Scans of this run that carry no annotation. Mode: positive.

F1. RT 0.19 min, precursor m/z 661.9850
STRONG [33-100%]:
288.9215,659.9872
MEDIUM [8-33%]:
96.9198,158.9637,226.9519,280.8851,350.8945,410.8474,526.9557,590.8243

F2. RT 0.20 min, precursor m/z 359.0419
STRONG [33-100%]:
359.0425
MEDIUM [8-33%]:
96.9209,269.0444
WEAK [0-8%]:
199.9900,204.0208,232.9008,257.0396,287.0572,301.0367,315.0543

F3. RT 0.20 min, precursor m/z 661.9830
STRONG [33-100%]:
96.9209,219.0244,403.0081,476.9448,659.9891
MEDIUM [8-33%]:
112.8955,114.8925,232.8992,418.9779,587.0294

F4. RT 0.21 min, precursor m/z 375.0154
STRONG [33-100%]:
375.0163
MEDIUM [8-33%]:
80.9484
WEAK [0-8%]:
208.8902,248.8691,285.0162,316.7975,318.0131,331.0115,337.0352,339.0018

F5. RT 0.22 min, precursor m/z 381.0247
STRONG [33-100%]:
203.0503,381.0229
MEDIUM [8-33%]:
80.9461,198.8578,204.0586,206.8964,207.0110,255.0293
WEAK [0-8%]:
199.9896,323.0207

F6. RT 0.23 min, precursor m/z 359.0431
STRONG [33-100%]:
359.0435
MEDIUM [8-33%]:
269.0480
WEAK [0-8%]:
132.0022,199.9895,204.0240,257.0484,270.0516,287.0592,301.0381,315.0501

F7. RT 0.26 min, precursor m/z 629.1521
STRONG [33-100%]:
337.0614
MEDIUM [8-33%]:
315.0795,338.0641
WEAK [0-8%]:
316.0845,629.1520

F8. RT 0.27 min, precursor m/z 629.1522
STRONG [33-100%]:
337.0610
MEDIUM [8-33%]:
315.0812,338.0646
WEAK [0-8%]:
204.0236,339.0658,629.1517

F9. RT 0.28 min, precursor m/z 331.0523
STRONG [33-100%]:
331.0515
MEDIUM [8-33%]:
305.0632
WEAK [0-8%]:
140.9919,155.0505,199.0833,225.0536,243.0608,261.0740,269.0455,287.0502

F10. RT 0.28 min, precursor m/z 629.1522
STRONG [33-100%]:
337.0612
MEDIUM [8-33%]:
315.0789,338.0620
WEAK [0-8%]:
204.0235,629.1534

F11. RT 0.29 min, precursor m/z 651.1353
STRONG [33-100%]:
315.0802,359.0434
MEDIUM [8-33%]:
316.0836,360.0479,651.1340
WEAK [0-8%]:
269.0471,317.0829,337.0620,358.9986,361.0468

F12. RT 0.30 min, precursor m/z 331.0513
STRONG [33-100%]:
331.0529
MEDIUM [8-33%]:
243.0659,287.0524,305.0624
WEAK [0-8%]:
141.0315,198.0048,199.0802,225.0534,261.0760,269.0392

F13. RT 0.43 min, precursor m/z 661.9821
STRONG [33-100%]:
659.9821
MEDIUM [8-33%]:
661.9863
WEAK [0-8%]:
271.0961,353.0244,376.0046,479.9649,489.0685,492.9069,559.0081,622.0245

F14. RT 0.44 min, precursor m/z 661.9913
STRONG [33-100%]:
659.9881
MEDIUM [8-33%]:
219.0273,257.0793,315.0789,488.9526,539.9815,622.0243,661.9828
WEAK [0-8%]:
371.0389,625.9929

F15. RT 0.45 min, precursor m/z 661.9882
STRONG [33-100%]:
659.9835
MEDIUM [8-33%]:
164.0263,315.0801,509.0178,528.9338
WEAK [0-8%]:
181.9221,367.0115,575.9990,622.0439,661.9873

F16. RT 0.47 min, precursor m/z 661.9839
STRONG [33-100%]:
659.9952
MEDIUM [8-33%]:
96.9186,353.0295,375.0200,441.8705,478.9787,490.8994,604.9865,622.0293,659.8721

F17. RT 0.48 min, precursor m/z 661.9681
STRONG [33-100%]:
659.9876
MEDIUM [8-33%]:
318.8657,375.0081,622.0326,661.9731
WEAK [0-8%]:
80.9493,178.0726,315.0957,353.0297,557.0580

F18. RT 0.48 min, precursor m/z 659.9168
STRONG [33-100%]:
274.9185,315.0815,331.0484,368.9959,370.0072,420.7832,547.0095,559.8010,576.9827,589.8683

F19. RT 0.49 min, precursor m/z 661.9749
STRONG [33-100%]:
659.9849
MEDIUM [8-33%]:
315.0805,365.1370,389.0248,483.9662,622.0234,661.9786
WEAK [0-8%]:
218.9857,369.0121,544.0927

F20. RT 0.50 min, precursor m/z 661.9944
STRONG [33-100%]:
659.9895
MEDIUM [8-33%]:
218.9211,315.0832,371.0314
WEAK [0-8%]:
189.0142,434.9507,443.6923,478.9731,487.9190,566.0641

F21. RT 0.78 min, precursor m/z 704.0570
STRONG [33-100%]:
644.0085
MEDIUM [8-33%]:
645.0121
WEAK [0-8%]:
83.0226,84.0802,391.9953,581.9578,597.8831,602.0175,632.9559,685.9940

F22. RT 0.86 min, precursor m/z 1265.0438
STRONG [33-100%]:
644.0099
MEDIUM [8-33%]:
876.2375,906.2850,948.8273,1078.7114,1115.6907
WEAK [0-8%]:
645.0347,645.8382,1138.2415,1216.7120

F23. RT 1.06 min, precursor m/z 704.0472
STRONG [33-100%]:
644.0139
MEDIUM [8-33%]:
645.0208
WEAK [0-8%]:
418.8809,448.7662,580.8271,583.0184,585.8198,592.2957,643.9385,645.6835

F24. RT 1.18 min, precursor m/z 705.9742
STRONG [33-100%]:
644.0112
MEDIUM [8-33%]:
645.0094,705.9696
WEAK [0-8%]:
524.8806,548.3298,643.6544,643.9445,644.5023,645.4276,646.0110

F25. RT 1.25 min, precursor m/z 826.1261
STRONG [33-100%]:
205.0971,622.0293
MEDIUM [8-33%]:
188.0702,623.0260
WEAK [0-8%]:
119.0656,146.0592,621.0522,622.6406,645.0198,664.9778

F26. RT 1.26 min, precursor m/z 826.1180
STRONG [33-100%]:
188.0708,205.0980,622.0292
MEDIUM [8-33%]:
117.0679,384.9913,540.0048,623.0262
WEAK [0-8%]:
187.9791,456.0094,644.0087

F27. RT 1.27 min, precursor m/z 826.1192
STRONG [33-100%]:
622.0311
MEDIUM [8-33%]:
188.0717,205.0967,623.0286
WEAK [0-8%]:
132.9887,207.0994,610.7917,621.9552,624.0428,644.0049

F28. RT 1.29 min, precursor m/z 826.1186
STRONG [33-100%]:
622.0278
MEDIUM [8-33%]:
188.0682,205.0958,623.0326
WEAK [0-8%]:
144.0793,206.1071,207.9857,540.0128,621.8774,624.0331

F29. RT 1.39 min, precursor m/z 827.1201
STRONG [33-100%]:
622.0304
MEDIUM [8-33%]:
188.0700,205.0985,623.0245
WEAK [0-8%]:
146.0573,206.1038,540.0325,558.0087,624.0324,644.0178

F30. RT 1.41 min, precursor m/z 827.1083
STRONG [33-100%]:
622.0322
MEDIUM [8-33%]:
188.0693,205.0956,623.0263
WEAK [0-8%]:
189.0745,206.0971,566.9159,621.9559,624.0453,666.0155

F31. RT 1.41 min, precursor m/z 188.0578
STRONG [33-100%]:
146.0591
MEDIUM [8-33%]:
118.0633,142.0628,143.0738,144.0799
WEAK [0-8%]:
84.9612,132.0837,143.0155,147.0587,170.0614

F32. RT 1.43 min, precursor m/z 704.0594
STRONG [33-100%]:
644.0126
MEDIUM [8-33%]:
645.0197
WEAK [0-8%]:
80.9474,357.9942,466.9819,511.0368,593.3205,636.4941,644.8837,645.9908

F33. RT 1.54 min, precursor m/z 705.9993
STRONG [33-100%]:
644.0139
MEDIUM [8-33%]:
645.0109,646.0245
WEAK [0-8%]:
83.0599,226.9512,256.9615,290.9218,384.9616,582.8480,685.9819

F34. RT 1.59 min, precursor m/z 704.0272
STRONG [33-100%]:
644.0096,645.0132
WEAK [0-8%]:
115.0308,175.0329,258.0067,458.9967,460.0185,544.2717,644.9691,649.0807

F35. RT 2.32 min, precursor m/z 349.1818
STRONG [33-100%]:
349.1826
MEDIUM [8-33%]:
163.0046,280.9949
WEAK [0-8%]:
125.0589,181.0233,228.9018,232.9936,244.9726,304.0176,306.0041

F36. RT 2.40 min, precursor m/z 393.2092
STRONG [33-100%]:
393.2112
MEDIUM [8-33%]:
168.1016,264.9678,324.9871,329.1270,360.0048
WEAK [0-8%]:
322.8888,367.0903,389.9936

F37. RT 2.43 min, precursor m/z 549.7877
STRONG [33-100%]:
296.1481,549.7899
MEDIUM [8-33%]:
116.0723,288.1221,293.0110,455.2053,460.9867,470.9844,488.3331,522.2123

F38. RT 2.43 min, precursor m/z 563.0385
STRONG [33-100%]:
293.0136
MEDIUM [8-33%]:
294.0290,295.0090,311.0280
WEAK [0-8%]:
201.0193,271.0321,342.1379,384.9860,418.1684,460.7170

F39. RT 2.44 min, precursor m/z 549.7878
STRONG [33-100%]:
549.7874
MEDIUM [8-33%]:
110.0703,175.1158
WEAK [0-8%]:
293.0145,410.1555,431.0141,435.1884,444.9141,488.3138,516.7954

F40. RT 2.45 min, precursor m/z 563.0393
STRONG [33-100%]:
293.0127
MEDIUM [8-33%]:
295.0070,334.0404,424.9193,425.4814
WEAK [0-8%]:
85.9430,253.1423,292.9633,491.9335,534.7670

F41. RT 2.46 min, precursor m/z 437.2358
STRONG [33-100%]:
437.2345
MEDIUM [8-33%]:
88.9066,235.1673,409.7278
WEAK [0-8%]:
131.0807,269.1661,315.0010,331.4019,336.9457,394.2332

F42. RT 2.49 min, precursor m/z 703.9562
STRONG [33-100%]:
644.0164
MEDIUM [8-33%]:
126.0549,602.0103,645.0198
WEAK [0-8%]:
122.0292,173.1276,186.0701,492.0146,596.9406,619.2446

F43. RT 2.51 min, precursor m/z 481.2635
STRONG [33-100%]:
481.2614
MEDIUM [8-33%]:
210.1169,216.9179,217.7947,262.8792,358.8882,359.1477,363.0132,383.1894,422.7328

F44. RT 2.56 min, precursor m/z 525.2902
STRONG [33-100%]:
525.2898
WEAK [0-8%]:
206.1494,207.0510,224.0200,267.9789,313.8520,364.8836,427.9763,436.1034,447.1594

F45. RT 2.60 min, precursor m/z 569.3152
STRONG [33-100%]:
569.3145
MEDIUM [8-33%]:
470.9453
WEAK [0-8%]:
173.1302,182.1410,254.1551,284.9565,351.9560,442.1163,530.2680,556.3710

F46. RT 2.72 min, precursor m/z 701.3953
STRONG [33-100%]:
644.0125
MEDIUM [8-33%]:
173.1273,557.6394,645.0335,701.3940
WEAK [0-8%]:
186.0613,337.1602,600.8143,661.0236,678.1627

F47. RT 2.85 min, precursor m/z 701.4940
STRONG [33-100%]:
644.0101,701.4892
MEDIUM [8-33%]:
356.9724,645.0061
WEAK [0-8%]:
285.0797,344.1241,412.9258,498.7537,643.8911,662.9804

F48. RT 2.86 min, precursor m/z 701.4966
STRONG [33-100%]:
644.0102
MEDIUM [8-33%]:
645.0112,701.4920
WEAK [0-8%]:
219.0340,436.8244,500.8598,548.0846,634.0790,637.0717,643.9236

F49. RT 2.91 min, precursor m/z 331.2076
STRONG [33-100%]:
331.2100
MEDIUM [8-33%]:
99.0419,128.0653,255.1181,283.1098,294.2007,301.1151,308.9368,314.1399,315.1279

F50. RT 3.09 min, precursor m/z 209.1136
STRONG [33-100%]:
209.1144
MEDIUM [8-33%]:
85.1031,125.9834
WEAK [0-8%]:
95.0806,149.0621,150.9361,169.9727,175.1476,192.0370,205.0347

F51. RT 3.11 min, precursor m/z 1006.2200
STRONG [33-100%]:
644.0084
MEDIUM [8-33%]:
433.0396,645.0153,906.7106
WEAK [0-8%]:
482.8317,561.1233,822.8413,852.8122,921.7113,928.8653

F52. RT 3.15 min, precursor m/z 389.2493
STRONG [33-100%]:
389.2530
MEDIUM [8-33%]:
346.1814,359.9886
WEAK [0-8%]:
211.7721,243.9895,271.2014,333.9450,339.0016,341.2457,342.1318

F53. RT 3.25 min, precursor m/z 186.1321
STRONG [33-100%]:
145.1032,163.1155
MEDIUM [8-33%]:
89.0437,107.0502,127.0919,147.1217,163.0035,181.1235,186.1293
WEAK [0-8%]:
163.0481

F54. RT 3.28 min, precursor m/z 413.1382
STRONG [33-100%]:
142.9372
MEDIUM [8-33%]:
75.0448,144.9398,195.0992,338.1520,381.9221
WEAK [0-8%]:
183.1443,190.0998,210.9494,266.9565

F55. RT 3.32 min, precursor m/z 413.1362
STRONG [33-100%]:
142.9384
MEDIUM [8-33%]:
144.9324,413.1312
WEAK [0-8%]:
200.1466,204.1486,239.1598,315.0623,339.2731,352.1778,355.1509

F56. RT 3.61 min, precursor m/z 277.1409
STRONG [33-100%]:
277.1425
MEDIUM [8-33%]:
147.1178
WEAK [0-8%]:
178.9633,211.9857,239.0160

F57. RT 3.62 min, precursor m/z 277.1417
STRONG [33-100%]:
277.1409
MEDIUM [8-33%]:
158.0172,248.8724,257.2604,275.2761
WEAK [0-8%]:
222.0473,253.0862,254.9727

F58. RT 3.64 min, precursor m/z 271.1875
STRONG [33-100%]:
256.2563,271.1888
MEDIUM [8-33%]:
124.0879,132.0869,205.1696,230.2444,235.8757,237.0637,249.0053,254.9323

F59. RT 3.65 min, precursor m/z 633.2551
STRONG [33-100%]:
633.2554
MEDIUM [8-33%]:
299.1390,327.1225,427.1458,459.3518
WEAK [0-8%]:
80.9472,460.3413,515.2428,552.2339,571.2384

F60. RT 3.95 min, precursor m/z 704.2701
STRONG [33-100%]:
644.0113
MEDIUM [8-33%]:
287.1368,299.1406,325.8883,369.7198,400.9806,418.1440,572.9530,645.0085
WEAK [0-8%]:
437.2028

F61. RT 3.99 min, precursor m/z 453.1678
STRONG [33-100%]:
453.1680
MEDIUM [8-33%]:
195.1130,225.1081,227.1333,234.9085,302.0514,370.9839,413.1149,422.8868
WEAK [0-8%]:
450.3729

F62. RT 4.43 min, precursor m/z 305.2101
STRONG [33-100%]:
305.2133
MEDIUM [8-33%]:
135.9230,204.8783,240.1608,277.9352
WEAK [0-8%]:
219.0255,284.1921

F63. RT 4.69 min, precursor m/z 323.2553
STRONG [33-100%]:
323.2578
MEDIUM [8-33%]:
83.0202,96.0890,159.0172,215.0936,305.2494,321.2438
WEAK [0-8%]:
242.9265,279.2222,287.8515

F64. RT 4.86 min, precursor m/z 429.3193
STRONG [33-100%]:
429.3221
MEDIUM [8-33%]:
133.9806,198.8486,207.1028,226.9471,227.1283,301.0988,393.2823,406.4495,414.2780

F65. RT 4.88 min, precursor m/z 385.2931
STRONG [33-100%]:
385.2951
MEDIUM [8-33%]:
135.1189,247.2074,306.1281,315.8163,324.3349,358.7964,373.8037
WEAK [0-8%]:
176.0834,284.1986

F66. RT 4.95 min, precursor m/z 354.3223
STRONG [33-100%]:
313.2951,331.3024
MEDIUM [8-33%]:
77.0071,117.0713,147.0821,182.8250,296.2821,314.2950,332.3113,349.3141

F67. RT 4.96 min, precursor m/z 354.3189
STRONG [33-100%]:
117.0715,313.2926,331.3042,354.3182
MEDIUM [8-33%]:
101.0406,113.0771,131.0881,147.0862,187.1516,332.3065

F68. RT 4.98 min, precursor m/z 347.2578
STRONG [33-100%]:
347.2567
MEDIUM [8-33%]:
90.9726,107.9675,253.0299,287.0404
WEAK [0-8%]:
157.0060,258.0294,277.2184,301.8604,302.0195

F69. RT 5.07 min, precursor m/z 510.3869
STRONG [33-100%]:
123.1187,151.1125,349.2848,351.2447,371.2990,438.3158,458.3714,476.3855,507.3640,508.3646

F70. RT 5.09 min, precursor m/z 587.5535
STRONG [33-100%]:
587.5511
MEDIUM [8-33%]:
235.2030,237.0249,551.3214,585.1299
WEAK [0-8%]:
145.9064,286.9943,443.1511,555.4091,558.0118

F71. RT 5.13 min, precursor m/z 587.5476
STRONG [33-100%]:
587.5505
MEDIUM [8-33%]:
489.1212,515.4608,547.3068
WEAK [0-8%]:
147.0455,251.1811,256.8184,371.2576,550.3098,585.2565

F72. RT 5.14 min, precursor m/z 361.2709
STRONG [33-100%]:
361.2732
MEDIUM [8-33%]:
137.1331,139.0081,259.9930,359.1765
WEAK [0-8%]:
82.9426,190.8878,285.0038,327.2737

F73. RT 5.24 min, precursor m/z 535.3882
STRONG [33-100%]:
177.0159,377.3009,495.3098,521.4203,533.3792
MEDIUM [8-33%]:
191.1442,252.2380,295.2215,337.1060,483.3936

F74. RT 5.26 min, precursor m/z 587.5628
STRONG [33-100%]:
117.0676,185.0786,312.1331,354.7604,385.2757,410.8402,475.2635,540.0026,544.3038,558.0314

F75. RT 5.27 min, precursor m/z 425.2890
STRONG [33-100%]:
425.2885
MEDIUM [8-33%]:
137.1031,179.1793,343.2104,423.1914
WEAK [0-8%]:
97.0957,211.1639,279.2298,281.1051,311.2083

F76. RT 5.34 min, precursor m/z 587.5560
STRONG [33-100%]:
587.5535
MEDIUM [8-33%]:
251.1852,476.0055,585.4193
WEAK [0-8%]:
289.2405,513.0798,551.3438,573.4556,585.0614,585.3527

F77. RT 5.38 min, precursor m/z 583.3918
STRONG [33-100%]:
565.3821,581.3088,583.3939
MEDIUM [8-33%]:
93.0332,200.8560,263.2233,303.1565,317.2005,321.2935,509.1803

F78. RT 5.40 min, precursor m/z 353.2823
STRONG [33-100%]:
331.3018
MEDIUM [8-33%]:
75.0279,113.0809,131.0882,313.2931,319.2946,329.3225,345.9199,349.1874,349.3110

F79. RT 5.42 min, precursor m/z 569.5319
STRONG [33-100%]:
569.5363
MEDIUM [8-33%]:
182.0182,283.2265,283.2707,292.8772,301.2109,310.3067,566.5798,567.3336,567.5830

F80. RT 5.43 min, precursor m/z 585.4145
STRONG [33-100%]:
361.2347,585.4149
MEDIUM [8-33%]:
213.9890,299.2752,362.2384,457.8121,505.2840,515.3049,540.1540,563.3992

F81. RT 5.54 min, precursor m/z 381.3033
STRONG [33-100%]:
132.1269,169.0271,176.0630,206.8983,250.1490,339.2455,356.2790,361.2643,379.1659,379.3100

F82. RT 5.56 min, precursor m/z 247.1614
STRONG [33-100%]:
124.0865
MEDIUM [8-33%]:
125.0894,184.9835,206.1392,221.1515,247.1654
WEAK [0-8%]:
95.0842,127.0698,133.9052,189.1192

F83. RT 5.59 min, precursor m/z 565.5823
STRONG [33-100%]:
563.4288
MEDIUM [8-33%]:
281.2924,282.2781,299.3101,309.3274,310.3074,327.3366,339.2541,563.3307
WEAK [0-8%]:
284.2888

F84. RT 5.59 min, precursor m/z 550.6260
STRONG [33-100%]:
550.6326
MEDIUM [8-33%]:
153.1271,184.8851,299.3485,314.7538,353.2709,354.3128,463.8123,523.1533,546.3583

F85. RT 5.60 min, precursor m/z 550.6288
STRONG [33-100%]:
550.6277
MEDIUM [8-33%]:
492.3159,549.0664
WEAK [0-8%]:
171.1166,220.8664,251.1606,281.3037,419.3610,529.4307,548.4045

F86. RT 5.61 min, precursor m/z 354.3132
STRONG [33-100%]:
331.3032,332.3088
MEDIUM [8-33%]:
77.0039,89.0395,95.0162,129.0725,131.0890,149.1021,261.2222,313.2924

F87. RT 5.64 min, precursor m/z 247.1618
STRONG [33-100%]:
124.0875
MEDIUM [8-33%]:
125.0901,204.8843
WEAK [0-8%]:
80.9496,148.0853,165.1110,189.1100,206.1408,221.1438,247.1646

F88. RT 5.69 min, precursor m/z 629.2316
STRONG [33-100%]:
223.0652,285.0102,297.0790,299.0640,331.1002,355.0722,371.1019,372.1130
MEDIUM [8-33%]:
224.0646,357.0703

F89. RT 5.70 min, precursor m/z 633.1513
STRONG [33-100%]:
633.1503
WEAK [0-8%]:
223.0638,287.0193,357.0730,371.0988,372.1040,373.1023,374.0997,431.0792,630.1981

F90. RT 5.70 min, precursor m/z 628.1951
STRONG [33-100%]:
223.0629,355.0712,356.0722,357.0755,371.1027
MEDIUM [8-33%]:
281.0515,331.1008,343.1010,372.1078,373.0952

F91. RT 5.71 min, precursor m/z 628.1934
STRONG [33-100%]:
331.1022
MEDIUM [8-33%]:
149.0432,223.0635,281.0547,297.0758,332.1072,343.1026,355.0728,356.0704,371.1057

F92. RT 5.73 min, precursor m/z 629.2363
STRONG [33-100%]:
331.1023,629.2314
MEDIUM [8-33%]:
332.1041,343.0992
WEAK [0-8%]:
283.1060,299.1427,345.1056,371.1000,447.1218,626.3016

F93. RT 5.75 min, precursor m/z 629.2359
STRONG [33-100%]:
331.1024
MEDIUM [8-33%]:
332.1074,343.1011,629.2346
WEAK [0-8%]:
283.1048,299.1381,309.1211,321.1233,627.2587,627.4011

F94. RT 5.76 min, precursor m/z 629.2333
STRONG [33-100%]:
331.1040,629.2318
MEDIUM [8-33%]:
332.1027,343.0981,344.1028,391.2054
WEAK [0-8%]:
283.1222,356.0665,627.2179,627.4243

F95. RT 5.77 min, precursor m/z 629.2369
STRONG [33-100%]:
331.1031,629.2386
MEDIUM [8-33%]:
224.0738,343.0978
WEAK [0-8%]:
332.1039,344.1082,371.0889,607.4725,614.3624,627.3641

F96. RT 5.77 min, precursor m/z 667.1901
STRONG [33-100%]:
631.1610,632.1729
MEDIUM [8-33%]:
331.1000,391.3030,603.1583,618.0477,629.2462,663.1401,665.5115,667.1810

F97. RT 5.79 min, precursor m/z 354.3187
STRONG [33-100%]:
313.2935,331.3016,354.3193
MEDIUM [8-33%]:
77.0043,85.0458,99.0619,145.1255,147.0827,295.2790,332.3004

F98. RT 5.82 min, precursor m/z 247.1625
STRONG [33-100%]:
124.0861
MEDIUM [8-33%]:
125.0905,206.1541,212.1509,221.1470
WEAK [0-8%]:
107.9723,126.9685,129.9454,185.1251,205.8646

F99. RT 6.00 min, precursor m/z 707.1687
STRONG [33-100%]:
707.1699
WEAK [0-8%]:
223.0613,268.9979,355.0684,357.0697,372.1035,373.0965,375.0826,431.0859,446.1185

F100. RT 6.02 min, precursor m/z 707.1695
STRONG [33-100%]:
707.1706
WEAK [0-8%]:
227.0457,297.0803,316.0902,371.1068,372.1091,373.0965,446.1246,447.1154,520.6146

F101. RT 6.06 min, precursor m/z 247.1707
STRONG [33-100%]:
124.0862
MEDIUM [8-33%]:
125.0864,148.0867
WEAK [0-8%]:
80.9492,124.0556,147.9616,189.1163,206.1414,207.1383,247.1709

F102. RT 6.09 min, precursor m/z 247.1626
STRONG [33-100%]:
124.0861
MEDIUM [8-33%]:
80.9461
WEAK [0-8%]:
148.0686,189.1116,192.1264,212.8793,222.9906,235.8920

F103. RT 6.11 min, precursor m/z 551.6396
STRONG [33-100%]:
132.9901,243.9443,281.8843,282.2740,430.8055,437.1886,446.6928,456.3120,519.3897,534.4623

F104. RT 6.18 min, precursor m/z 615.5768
STRONG [33-100%]:
615.5698
MEDIUM [8-33%]:
126.0287,267.9418,270.9728,358.7592,384.9898,474.6513,486.9658,506.6819,553.2602

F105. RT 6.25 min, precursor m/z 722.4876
STRONG [33-100%]:
685.4380
MEDIUM [8-33%]:
495.2543,551.3213,607.3845,663.4556,664.4666,686.4418
WEAK [0-8%]:
80.9476,319.1584,518.3120

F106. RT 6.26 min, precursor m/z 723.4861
STRONG [33-100%]:
685.4377,686.4398
MEDIUM [8-33%]:
607.3922,663.4651
WEAK [0-8%]:
439.2039,551.3327,608.3977,664.4534,686.7067,687.4465

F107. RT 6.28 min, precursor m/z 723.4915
STRONG [33-100%]:
685.4337
MEDIUM [8-33%]:
607.4006,663.4525,686.4410
WEAK [0-8%]:
495.2687,551.3339,552.3291,609.3945,664.4609,687.4380

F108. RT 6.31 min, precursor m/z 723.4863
STRONG [33-100%]:
685.4354,686.4352
MEDIUM [8-33%]:
607.3900,663.4556
WEAK [0-8%]:
439.2005,495.2603,551.3353,552.3265,664.4551,687.4374

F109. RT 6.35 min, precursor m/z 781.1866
STRONG [33-100%]:
781.1880
MEDIUM [8-33%]:
223.0640,355.0801,400.7287
WEAK [0-8%]:
198.8628,268.9906,299.0642,357.0679,371.1014,372.0830

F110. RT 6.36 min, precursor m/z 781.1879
STRONG [33-100%]:
781.1887
MEDIUM [8-33%]:
371.1011
WEAK [0-8%]:
223.0624,356.0781,371.0634,372.1011,373.0981,430.0930,445.1212,504.1061

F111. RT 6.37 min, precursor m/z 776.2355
STRONG [33-100%]:
223.0622,355.0678,371.0999,372.1023,445.1179
MEDIUM [8-33%]:
299.0765,356.0700,429.0878,430.1002,503.1078

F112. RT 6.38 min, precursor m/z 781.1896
STRONG [33-100%]:
781.1881
MEDIUM [8-33%]:
299.0641,356.0693,373.0996
WEAK [0-8%]:
223.0658,357.0680,371.1048,372.1039,447.1118,505.1005

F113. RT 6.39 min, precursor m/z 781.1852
STRONG [33-100%]:
781.1865
MEDIUM [8-33%]:
356.0786
WEAK [0-8%]:
223.0651,286.0130,299.0805,355.0680,371.1035,373.1037,429.0887,504.1092

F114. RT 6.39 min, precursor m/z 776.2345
STRONG [33-100%]:
223.0623,371.1011,446.1293
MEDIUM [8-33%]:
225.0462,285.0124,297.0800,299.0596,355.0682,356.0807,445.1321

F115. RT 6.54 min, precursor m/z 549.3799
STRONG [33-100%]:
177.1626,190.8939,253.1059,263.2677,299.3455,319.9558,432.0871,487.4523,547.4232,549.3848

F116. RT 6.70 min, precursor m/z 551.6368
STRONG [33-100%]:
298.3477,551.6305
MEDIUM [8-33%]:
140.9749,213.0108,254.8252,268.9994,282.2768,338.0802,356.8309,509.0361

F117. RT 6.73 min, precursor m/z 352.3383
STRONG [33-100%]:
329.3241
MEDIUM [8-33%]:
105.0748,155.1864,296.2576,309.2853,330.3206,352.3398
WEAK [0-8%]:
93.0354,99.0597,301.2853

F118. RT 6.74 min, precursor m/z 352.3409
STRONG [33-100%]:
329.3247,352.3361
MEDIUM [8-33%]:
75.0248,93.0352,113.0802,158.9753,199.1349,216.9203,330.3305,350.1724

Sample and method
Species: Homo sapiens
Acquired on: maXis
Preparation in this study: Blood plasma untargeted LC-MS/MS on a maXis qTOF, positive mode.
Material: blood plasma
Method: LC-MS/MS positive mode maXis
Clinical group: before antibiotics
Time: 240 min after dosing
Treatment: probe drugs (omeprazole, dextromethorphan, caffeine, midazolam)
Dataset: INN - Drug Metabolism Blood
